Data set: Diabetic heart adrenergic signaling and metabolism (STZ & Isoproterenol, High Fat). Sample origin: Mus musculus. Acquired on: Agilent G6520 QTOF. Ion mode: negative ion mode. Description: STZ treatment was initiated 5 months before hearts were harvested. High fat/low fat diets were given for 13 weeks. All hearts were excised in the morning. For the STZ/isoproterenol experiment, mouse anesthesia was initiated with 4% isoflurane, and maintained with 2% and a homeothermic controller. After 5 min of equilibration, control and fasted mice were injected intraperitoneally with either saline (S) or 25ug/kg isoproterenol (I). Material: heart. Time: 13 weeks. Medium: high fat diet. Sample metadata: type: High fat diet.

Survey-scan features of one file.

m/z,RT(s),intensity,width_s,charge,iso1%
892.589,687,9.5e3,125,-,-
131.080,687,5.7e3,27,-,-
834.513,689,2.0e4,106,1,56
173.100,690,1.7e4,27,-,-
217.079,695,1.5e4,11,-,-
762.494,699,9.0e3,199,-,-
788.509,699,5.0e3,209,1,57
151.023,710,1.8e5,14,1,7
173.004,710,5.0e3,11,-,-
225.095,712,1.2e4,17,1,15
108.018,712,1.0e4,14,-,-
279.048,736,7.7e3,7,1,17
135.027,737,7.8e4,11,1,5
381.077,737,5.2e3,9,1,15
108.900,743,5.0e3,114,-,-
245.038,747,3.4e4,9,1,9
145.095,755,2.4e4,30,1,8
286.055,755,9.4e3,9,1,13
225.095,762,5.4e3,21,-,-
220.883,768,9.7e3,111,-,-
59.014,771,9.8e3,117,-,-
337.072,781,5.5e3,9,1,19
236.857,782,1.4e4,93,-,-
154.916,785,5.7e3,75,-,-
324.088,800,8.7e3,11,1,15
167.018,829,2.1e4,10,-,-
225.950,836,5.1e3,8,-,-
154.009,837,1.3e4,8,1,6
169.983,838,3.6e4,8,1,6
378.933,838,8.4e3,6,-,-
340.975,838,8.3e3,7,1,13
303.018,839,3.0e4,8,1,12
287.044,839,1.2e4,7,-,-
362.957,839,6.8e3,8,-,-
88.039,839,5.0e3,10,-,-
132.028,840,2.6e5,10,1,5
115.001,840,1.7e4,10,1,7
114.018,840,7.5e3,9,-,-
71.013,840,4.9e3,9,-,-
376.970,841,9.5e3,8,1,12
